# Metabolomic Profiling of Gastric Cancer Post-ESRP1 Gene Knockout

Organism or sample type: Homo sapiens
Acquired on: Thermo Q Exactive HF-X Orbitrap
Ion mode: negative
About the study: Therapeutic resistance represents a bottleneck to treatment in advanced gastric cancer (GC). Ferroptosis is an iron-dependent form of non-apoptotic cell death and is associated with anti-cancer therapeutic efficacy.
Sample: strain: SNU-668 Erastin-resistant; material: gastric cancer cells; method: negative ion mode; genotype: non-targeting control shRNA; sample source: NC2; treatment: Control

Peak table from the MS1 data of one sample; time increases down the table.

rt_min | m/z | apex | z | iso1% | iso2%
5.85 | 78.9579 | 3.4e5 | - | - | -
5.85 | 255.0798 | 3.0e5 | - | - | -
5.86 | 234.8404 | 3.7e6 | 1 | 25 | 62
5.86 | 206.9078 | 2.0e6 | - | - | -
5.86 | 307.9399 | 9.9e5 | - | - | -
5.86 | 390.1952 | 9.1e5 | - | - | -
5.86 | 263.1053 | 7.7e5 | - | - | -
5.86 | 273.1343 | 4.8e5 | - | - | -
5.86 | 262.8604 | 4.2e5 | - | - | -
5.86 | 196.8790 | 3.9e5 | - | - | -
5.86 | 292.7993 | 3.7e5 | - | - | -
5.86 | 164.8746 | 3.5e5 | - | - | -
5.86 | 89.0388 | 3.2e5 | - | - | -
5.86 | 343.2122 | 3.1e5 | - | - | -
5.87 | 296.9100 | 1.5e6 | 1 | 26 | -
5.87 | 259.8625 | 1.3e6 | 1 | 26 | -
5.87 | 194.9558 | 8.6e5 | - | - | -
5.87 | 228.8058 | 4.3e5 | - | - | -
5.87 | 243.9557 | 3.2e5 | - | - | -
5.87 | 273.8857 | 1.3e6 | - | - | -
5.87 | 226.8087 | 1.1e6 | - | - | -
5.87 | 201.1125 | 8.0e5 | - | - | -
5.87 | 251.8307 | 7.0e5 | - | - | -
5.87 | 96.9271 | 6.0e5 | - | - | -
5.87 | 75.0076 | 4.3e5 | - | - | -
5.87 | 284.7673 | 4.1e5 | - | - | -
5.87 | 288.8786 | 3.3e5 | - | - | -
5.87 | 140.9486 | 2.9e5 | - | - | -
5.88 | 208.9049 | 1.7e6 | - | - | -
5.88 | 261.8596 | 1.6e6 | - | - | -
5.88 | 233.8440 | 6.3e5 | - | - | -
5.88 | 282.7702 | 5.4e5 | - | - | -
5.88 | 253.8277 | 5.4e5 | - | - | -
5.88 | 198.8761 | 5.0e5 | - | - | -
5.88 | 249.8336 | 4.9e5 | - | - | -
5.88 | 286.8813 | 4.9e5 | - | - | -
5.88 | 248.8032 | 4.8e5 | - | - | -
5.88 | 228.1600 | 4.1e5 | - | - | -
5.88 | 272.8092 | 3.0e5 | - | - | -
5.88 | 313.1113 | 2.8e5 | - | - | -
5.89 | 306.9389 | 3.4e6 | - | - | -
5.89 | 263.8568 | 8.4e5 | - | - | -
5.89 | 151.9466 | 7.2e5 | - | - | -
5.89 | 349.1978 | 5.3e5 | - | - | -
5.89 | 302.7670 | 2.9e5 | - | - | -
5.90 | 222.8144 | 7.8e5 | 1 | 26 | -
5.90 | 233.9269 | 6.9e5 | - | - | -
5.90 | 161.9019 | 4.1e5 | - | - | -
5.90 | 319.9256 | 3.6e5 | - | - | -
5.90 | 321.9228 | 3.4e5 | - | - | -
5.90 | 164.7959 | 3.3e5 | - | - | -
5.90 | 229.1441 | 3.2e5 | - | - | -
5.90 | 188.8608 | 2.8e5 | - | - | -
5.91 | 152.9720 | 1.2e6 | - | - | -
5.91 | 308.9361 | 1.1e6 | - | - | -
5.91 | 298.9073 | 8.8e5 | - | - | -
5.91 | 355.2053 | 6.3e5 | - | - | -
5.91 | 171.1018 | 4.7e5 | - | - | -
5.91 | 183.9265 | 3.7e5 | - | - | -
5.91 | 256.8350 | 6.3e5 | - | - | -
5.91 | 367.1578 | 3.3e5 | - | - | -
5.91 | 312.7952 | 3.1e5 | - | - | -
5.91 | 213.1127 | 2.8e5 | - | - | -
5.92 | 269.0851 | 1.5e6 | 1 | 17 | -
5.92 | 215.1282 | 5.5e5 | - | - | -
5.92 | 327.1267 | 5.3e5 | - | - | -
5.92 | 210.9022 | 5.2e5 | - | - | -
5.92 | 254.8379 | 4.8e5 | - | - | -
5.92 | 264.8668 | 3.8e5 | - | - | -
5.92 | 217.9375 | 2.9e5 | - | - | -
5.93 | 156.9110 | 2.8e6 | - | - | -
5.93 | 667.1888 | 6.5e5 | - | - | -
5.93 | 306.7616 | 4.9e5 | - | - | -
5.93 | 369.2276 | 4.6e5 | - | - | -
5.93 | 314.7935 | 3.5e5 | - | - | -
5.94 | 186.9239 | 2.5e6 | - | - | -
5.94 | 707.1772 | 1.4e6 | 1 | 51 | 30
5.94 | 154.9692 | 9.3e5 | - | - | -
5.94 | 266.8639 | 5.3e5 | - | - | -
5.94 | 278.1524 | 5.2e5 | - | - | -
5.94 | 246.8061 | 4.7e5 | - | - | -
5.94 | 159.1017 | 4.2e5 | - | - | -
5.94 | 357.2214 | 4.0e5 | - | - | -
5.94 | 76.1333 | 3.8e5 | - | - | -
5.94 | 304.7645 | 3.7e5 | - | - | -
5.94 | 385.1682 | 3.4e5 | - | - | -
5.94 | 227.1284 | 2.8e5 | - | - | -
5.95 | 258.8322 | 4.6e5 | - | - | -
5.95 | 305.0816 | 3.9e5 | - | - | -
5.95 | 229.1342 | 3.1e5 | - | - | -
5.95 | 139.0060 | 7.2e5 | - | - | -
5.95 | 641.2096 | 4.2e5 | - | - | -
5.95 | 371.2433 | 3.7e5 | - | - | -
5.95 | 248.0796 | 3.1e5 | - | - | -
5.95 | 183.1383 | 2.9e5 | - | - | -
5.96 | 177.0913 | 3.1e6 | - | - | -
5.96 | 121.0284 | 3.0e6 | - | - | -
5.96 | 325.0330 | 2.8e6 | - | - | -
5.96 | 369.0420 | 2.5e6 | 1 | 17 | -
5.96 | 289.0691 | 2.4e6 | - | - | -
5.96 | 329.2330 | 2.1e6 | 1 | 23 | -
5.96 | 342.0231 | 1.6e6 | - | - | -
5.96 | 456.0030 | 1.3e6 | 1 | 33 | 41
5.96 | 393.0201 | 1.2e6 | 1 | 27 | -
5.96 | 327.0302 | 1.1e6 | - | - | -
5.96 | 207.0655 | 9.7e5 | - | - | -
5.96 | 295.0142 | 9.3e5 | - | - | -
5.96 | 318.9981 | 9.1e5 | - | - | -
5.96 | 428.9842 | 7.9e5 | - | - | -
5.96 | 382.9916 | 7.5e5 | - | - | -
5.96 | 335.0618 | 7.0e5 | - | - | -
5.96 | 430.9813 | 6.8e5 | - | - | -
5.96 | 134.0362 | 6.6e5 | - | - | -
5.96 | 384.9887 | 6.4e5 | - | - | -
5.96 | 344.0203 | 6.4e5 | - | - | -
5.96 | 418.9553 | 5.6e5 | - | - | -
5.96 | 164.9631 | 4.5e5 | - | - | -
5.96 | 445.9742 | 3.8e5 | - | - | -
5.96 | 93.0335 | 3.3e5 | - | - | -
5.96 | 303.0956 | 2.9e5 | - | - | -
5.96 | 137.0234 | 2.9e5 | - | - | -
5.96 | 365.2092 | 2.9e5 | - | - | -
5.97 | 385.9169 | 1.6e6 | - | - | -
5.97 | 325.1475 | 1.0e6 | - | - | -
5.97 | 204.7907 | 8.7e5 | - | - | -
5.97 | 483.0222 | 8.0e5 | - | - | -
5.97 | 306.0593 | 6.3e5 | - | - | -
5.97 | 415.2627 | 5.9e5 | - | - | -
5.97 | 346.9540 | 5.6e5 | - | - | -
5.97 | 327.2174 | 4.6e5 | - | - | -
5.97 | 267.0871 | 4.6e5 | - | - | -
5.97 | 229.1441 | 3.3e5 | - | - | -
5.97 | 371.1525 | 2.8e5 | - | - | -
5.98 | 283.1006 | 1.7e6 | 1 | 16 | -
5.98 | 210.0073 | 1.6e6 | - | - | -
5.98 | 320.7386 | 2.9e5 | - | - | -
5.99 | 182.9741 | 6.4e5 | - | - | -
5.99 | 431.1699 | 5.2e5 | - | - | -
5.99 | 341.1423 | 5.0e5 | - | - | -
5.99 | 211.8302 | 3.4e5 | - | - | -
5.99 | 1020.3006 | 3.3e5 | - | - | -
5.99 | 162.8318 | 3.1e5 | - | - | -
5.99 | 221.8511 | 4.1e5 | - | - | -
5.99 | 259.8157 | 2.9e5 | - | - | -
5.99 | 244.8089 | 2.8e5 | - | - | -
6.00 | 185.0812 | 1.0e6 | - | - | -
6.00 | 193.0862 | 5.1e5 | - | - | -
6.00 | 111.0077 | 4.1e5 | - | - | -
6.00 | 325.2014 | 3.7e5 | - | - | -
6.01 | 374.2447 | 2.2e6 | 1 | 23 | -
6.01 | 361.1030 | 1.5e6 | - | - | -
6.01 | 420.2497 | 7.3e5 | - | - | -
6.01 | 173.1175 | 6.1e5 | - | - | -
6.01 | 213.9503 | 6.1e5 | - | - | -
6.01 | 182.8850 | 5.7e5 | - | - | -
6.01 | 211.0603 | 4.9e5 | - | - | -
6.01 | 363.1001 | 4.9e5 | - | - | -
6.01 | 212.9430 | 3.5e5 | - | - | -
6.02 | 339.1630 | 3.5e6 | 1 | 20 | -
6.02 | 410.2208 | 1.3e6 | 1 | 29 | 30
6.02 | 355.1581 | 9.3e5 | 1 | 38 | -
6.02 | 244.1372 | 9.2e5 | - | - | -
6.02 | 208.7859 | 5.8e5 | - | - | -
6.02 | 1019.2972 | 5.2e5 | - | - | -
6.02 | 163.9555 | 5.2e5 | - | - | -
6.02 | 297.1162 | 1.6e6 | 1 | 22 | -
6.02 | 160.8805 | 9.1e5 | - | - | -
6.02 | 184.9339 | 7.2e5 | - | - | -
6.02 | 143.8642 | 5.4e5 | - | - | -
6.02 | 182.9769 | 4.6e5 | - | - | -
6.02 | 162.8468 | 4.4e5 | - | - | -
6.02 | 197.8160 | 3.4e5 | - | - | -
6.02 | 164.8754 | 3.1e5 | - | - | -
6.02 | 280.1138 | 3.1e5 | - | - | -
6.03 | 341.1786 | 1.8e6 | 1 | 23 | -
6.03 | 343.2121 | 3.3e5 | - | - | -
6.03 | 340.6825 | 3.1e5 | - | - | -
6.04 | 574.0373 | 6.3e5 | - | - | -
6.04 | 576.0344 | 5.6e5 | - | - | -
6.04 | 357.1735 | 3.5e5 | - | - | -
6.04 | 333.2067 | 2.8e5 | - | - | -
6.04 | 327.1632 | 4.8e5 | - | - | -
6.04 | 330.7531 | 2.8e5 | - | - | -
6.05 | 293.1757 | 7.5e5 | - | - | -
6.05 | 283.1100 | 4.3e5 | - | - | -
6.05 | 211.1333 | 4.0e5 | - | - | -
6.05 | 313.1112 | 3.1e5 | - | - | -
6.06 | 210.0014 | 7.5e5 | - | - | -
6.06 | 311.2224 | 3.8e5 | - | - | -
6.06 | 370.1767 | 3.6e5 | - | - | -
6.07 | 355.1944 | 2.4e6 | 1 | 22 | 7
6.07 | 206.7885 | 1.2e6 | - | - | -
6.07 | 141.8671 | 8.4e5 | - | - | -
6.07 | 187.1333 | 6.1e5 | - | - | -
6.07 | 371.1892 | 4.2e5 | - | - | -
6.07 | 269.1310 | 3.1e6 | 1 | 16 | -
6.07 | 311.1320 | 1.8e6 | 1 | 14 | -
6.07 | 527.2214 | 1.4e6 | 1 | 32 | 61
6.07 | 485.2368 | 1.2e6 | 1 | 22 | 33
6.07 | 446.2747 | 9.5e5 | - | - | -
